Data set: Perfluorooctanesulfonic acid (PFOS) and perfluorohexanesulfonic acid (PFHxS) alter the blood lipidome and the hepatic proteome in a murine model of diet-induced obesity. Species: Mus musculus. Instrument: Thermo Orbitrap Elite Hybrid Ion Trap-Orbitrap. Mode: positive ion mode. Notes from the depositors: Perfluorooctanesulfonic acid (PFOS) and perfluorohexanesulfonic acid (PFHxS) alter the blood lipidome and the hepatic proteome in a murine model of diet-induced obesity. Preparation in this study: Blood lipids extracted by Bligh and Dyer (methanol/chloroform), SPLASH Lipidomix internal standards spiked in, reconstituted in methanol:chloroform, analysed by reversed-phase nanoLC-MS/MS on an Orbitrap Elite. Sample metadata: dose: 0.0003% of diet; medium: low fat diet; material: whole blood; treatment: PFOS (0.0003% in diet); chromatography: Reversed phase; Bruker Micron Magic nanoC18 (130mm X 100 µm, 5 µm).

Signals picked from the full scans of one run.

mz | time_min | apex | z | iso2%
451.229 | 34.47 | 2.6e3 | - | -
441.151 | 34.47 | 2.5e3 | - | -
419.030 | 34.47 | 1.9e3 | - | -
441.071 | 34.47 | 1.8e3 | - | -
459.078 | 34.47 | 1.6e3 | - | -
480.212 | 34.47 | 1.5e3 | - | -
428.197 | 34.47 | 1.0e3 | - | -
383.308 | 34.47 | 8.7e2 | - | -
359.063 | 34.54 | 8.7e3 | - | -
415.087 | 34.54 | 5.2e3 | - | -
397.042 | 34.54 | 2.9e3 | - | -
370.314 | 34.54 | 1.6e3 | - | -
699.929 | 34.54 | 1.3e3 | - | -
680.926 | 34.54 | 1.2e3 | - | -
733.467 | 34.54 | 1.2e3 | - | -
502.086 | 34.54 | 1.1e3 | - | -
473.057 | 34.54 | 1.0e3 | - | -
628.246 | 34.54 | 9.8e2 | - | -
402.963 | 34.58 | 8.7e3 | - | -
555.175 | 34.58 | 4.5e3 | - | -
421.232 | 34.58 | 2.9e3 | - | -
563.088 | 34.58 | 2.4e3 | 1 | -
471.095 | 34.58 | 1.8e3 | - | -
361.266 | 34.58 | 1.5e3 | - | -
546.078 | 34.58 | 1.5e3 | 1 | -
367.086 | 34.58 | 1.1e3 | - | -
503.084 | 34.58 | 1.0e3 | - | -
473.075 | 34.58 | 1.0e3 | - | -
384.329 | 34.58 | 1.0e3 | - | -
376.758 | 34.58 | 9.1e2 | - | -
675.438 | 34.58 | 8.2e2 | - | -
427.089 | 34.58 | 8.2e2 | - | -
381.278 | 34.60 | 8.8e3 | - | -
381.100 | 34.60 | 3.4e3 | - | -
426.161 | 34.60 | 3.3e3 | - | -
368.103 | 34.60 | 2.0e3 | - | -
508.207 | 34.60 | 1.1e3 | - | -
657.253 | 34.60 | 1.1e3 | - | -
389.230 | 34.60 | 1.0e3 | - | -
548.057 | 34.60 | 8.9e2 | - | -
375.954 | 34.60 | 8.8e2 | - | -
621.075 | 34.60 | 7.9e2 | - | -
385.178 | 34.60 | 7.7e2 | - | -
563.106 | 34.64 | 4.5e3 | - | -
568.227 | 34.64 | 1.4e3 | - | -
557.172 | 34.64 | 1.2e3 | - | -
464.181 | 34.64 | 1.0e3 | - | -
637.106 | 34.64 | 1.0e3 | - | -
416.069 | 34.64 | 9.7e2 | - | -
475.287 | 34.64 | 9.4e2 | - | -
497.342 | 34.64 | 8.0e2 | - | -
395.168 | 34.64 | 7.5e2 | - | -
504.118 | 34.68 | 1.7e4 | 1 | -
554.174 | 34.68 | 1.2e4 | - | -
501.085 | 34.68 | 2.9e3 | - | -
455.119 | 34.68 | 2.5e3 | - | -
417.282 | 34.68 | 1.7e3 | - | -
538.217 | 34.68 | 1.6e3 | - | -
453.140 | 34.68 | 1.3e3 | - | -
376.642 | 34.68 | 1.1e3 | - | -
376.559 | 34.68 | 8.3e2 | - | -
641.222 | 34.68 | 7.8e2 | - | -
561.109 | 34.71 | 1.8e4 | - | -
611.248 | 34.71 | 1.2e4 | 1 | -
353.248 | 34.71 | 1.9e3 | - | -
493.047 | 34.71 | 1.7e3 | - | -
376.686 | 34.71 | 1.3e3 | - | -
419.240 | 34.71 | 9.4e2 | - | -
363.251 | 34.71 | 9.0e2 | - | -
430.888 | 34.79 | 5.1e3 | - | -
432.885 | 34.79 | 3.9e3 | - | -
556.171 | 34.79 | 2.8e3 | - | -
353.147 | 34.79 | 2.5e3 | - | -
575.103 | 34.79 | 1.6e3 | - | -
402.357 | 34.79 | 9.1e2 | - | -
431.261 | 34.79 | 8.9e2 | - | -
492.175 | 34.79 | 7.7e2 | - | -
564.106 | 34.84 | 1.5e3 | - | -
446.171 | 34.84 | 8.9e2 | - | -
433.220 | 34.84 | 8.0e2 | - | -
467.032 | 34.84 | 7.9e2 | - | -
443.150 | 34.90 | 1.2e4 | 1 | -
350.144 | 34.90 | 4.9e3 | - | -
435.133 | 34.90 | 3.7e3 | - | -
416.196 | 34.90 | 3.1e3 | - | -
439.230 | 34.90 | 2.4e3 | - | -
387.087 | 34.90 | 2.0e3 | - | -
372.311 | 34.90 | 1.0e3 | - | -
485.359 | 34.90 | 9.7e2 | - | -
566.211 | 34.90 | 9.4e2 | - | -
667.175 | 34.90 | 8.9e2 | - | -
433.065 | 34.90 | 8.7e2 | - | -
561.359 | 34.95 | 1.3e3 | - | -
375.792 | 34.95 | 9.3e2 | - | -
495.195 | 34.95 | 8.3e2 | - | -
375.830 | 34.95 | 8.2e2 | - | -
491.050 | 35.01 | 1.0e4 | - | -
628.192 | 35.01 | 5.9e3 | - | -
660.164 | 35.01 | 3.0e3 | 1 | -
470.086 | 35.01 | 1.2e3 | - | -
490.196 | 35.01 | 1.1e3 | - | -
367.246 | 35.01 | 9.2e2 | - | -
350.202 | 35.01 | 7.9e2 | - | -
373.099 | 35.07 | 1.2e4 | - | -
537.148 | 35.07 | 1.8e3 | - | -
376.547 | 35.07 | 1.5e3 | - | -
375.912 | 35.07 | 1.1e3 | - | -
455.313 | 35.07 | 1.1e3 | - | -
375.748 | 35.07 | 1.0e3 | - | -
375.900 | 35.07 | 8.6e2 | - | -
375.892 | 35.07 | 8.0e2 | - | -
489.106 | 35.09 | 4.6e3 | 1 | -
532.112 | 35.09 | 3.0e3 | 1 | -
528.197 | 35.09 | 2.7e3 | - | -
354.181 | 35.09 | 1.9e3 | - | -
489.302 | 35.09 | 1.7e3 | - | -
554.094 | 35.09 | 1.5e3 | - | -
541.311 | 35.09 | 1.3e3 | - | -
652.393 | 35.09 | 1.1e3 | - | -
376.772 | 35.09 | 9.3e2 | - | -
379.120 | 35.09 | 9.3e2 | - | -
583.252 | 35.12 | 2.4e3 | 1 | -
630.190 | 35.12 | 2.1e3 | 1 | -
360.062 | 35.12 | 1.1e3 | - | -
376.576 | 35.12 | 9.2e2 | - | -
375.959 | 35.12 | 8.1e2 | - | -
365.266 | 35.12 | 7.9e2 | - | -
562.109 | 35.14 | 6.7e3 | - | -
632.169 | 35.14 | 1.6e3 | - | -
375.783 | 35.14 | 1.2e3 | - | -
522.117 | 35.14 | 7.4e2 | - | -
635.127 | 35.20 | 5.8e3 | - | -
423.289 | 35.20 | 3.1e3 | - | -
629.193 | 35.20 | 2.9e3 | - | -
375.827 | 35.20 | 2.0e3 | - | -
445.270 | 35.20 | 2.0e3 | - | -
703.295 | 35.20 | 1.5e3 | - | -
528.232 | 35.20 | 1.2e3 | - | -
595.135 | 35.20 | 1.2e3 | - | -
466.196 | 35.20 | 1.0e3 | - | -
576.103 | 35.20 | 8.1e2 | - | -
399.005 | 35.20 | 7.7e2 | - | -
373.274 | 35.23 | 6.1e3 | - | -
426.322 | 35.23 | 2.5e3 | - | -
496.206 | 35.23 | 2.4e3 | - | -
476.181 | 35.23 | 2.0e3 | - | -
641.258 | 35.23 | 1.9e3 | - | -
581.237 | 35.23 | 1.3e3 | - | -
353.070 | 35.23 | 1.2e3 | - | -
391.246 | 35.23 | 1.2e3 | - | -
425.110 | 35.23 | 7.8e2 | - | -
550.312 | 35.30 | 1.8e3 | - | -
375.776 | 35.30 | 1.1e3 | - | -
412.256 | 35.30 | 8.8e2 | - | -
376.823 | 35.30 | 7.7e2 | - | -
533.096 | 35.34 | 2.0e4 | 1 | 7
413.096 | 35.34 | 6.6e3 | - | -
551.106 | 35.34 | 4.6e3 | 1 | -
573.088 | 35.34 | 3.5e3 | - | -
636.128 | 35.34 | 2.7e3 | 1 | -
376.636 | 35.34 | 1.2e3 | - | -
529.137 | 35.34 | 9.7e2 | - | -
375.873 | 35.34 | 8.4e2 | - | -
424.342 | 35.34 | 8.2e2 | - | -
443.178 | 35.34 | 8.1e2 | - | -
702.211 | 35.36 | 2.3e3 | - | -
435.271 | 35.36 | 1.3e3 | - | -
375.947 | 35.36 | 1.3e3 | - | -
704.210 | 35.36 | 8.6e2 | - | -
621.415 | 35.40 | 2.1e3 | - | -
369.086 | 35.40 | 1.2e3 | - | -
432.191 | 35.40 | 8.6e2 | - | -
433.065 | 35.40 | 8.2e2 | - | -
428.196 | 35.44 | 1.4e4 | - | -
401.250 | 35.44 | 4.0e3 | - | -
635.146 | 35.44 | 3.9e3 | - | -
373.256 | 35.44 | 1.2e3 | - | -
397.928 | 35.44 | 8.4e2 | - | -
403.138 | 35.49 | 5.6e3 | - | -
384.096 | 35.49 | 5.3e3 | - | -
365.284 | 35.49 | 2.5e3 | - | -
376.779 | 35.49 | 9.6e2 | - | -
497.342 | 35.49 | 9.2e2 | - | -
375.920 | 35.55 | 1.3e3 | - | -
376.611 | 35.55 | 1.2e3 | - | -
534.215 | 35.55 | 8.8e2 | - | -
642.261 | 35.55 | 8.4e2 | - | -
359.102 | 35.61 | 7.2e3 | - | -
634.148 | 35.61 | 6.5e3 | - | -
708.166 | 35.61 | 1.9e3 | - | -
359.218 | 35.61 | 1.7e3 | - | -
374.099 | 35.61 | 1.5e3 | - | -
622.406 | 35.61 | 1.2e3 | - | -
765.153 | 35.61 | 1.1e3 | - | -
375.737 | 35.61 | 1.1e3 | - | -
376.789 | 35.61 | 9.6e2 | - | -
433.089 | 35.61 | 9.4e2 | - | -
353.267 | 35.61 | 9.2e2 | - | -
385.177 | 35.61 | 7.9e2 | - | -
469.328 | 35.61 | 7.9e2 | - | -
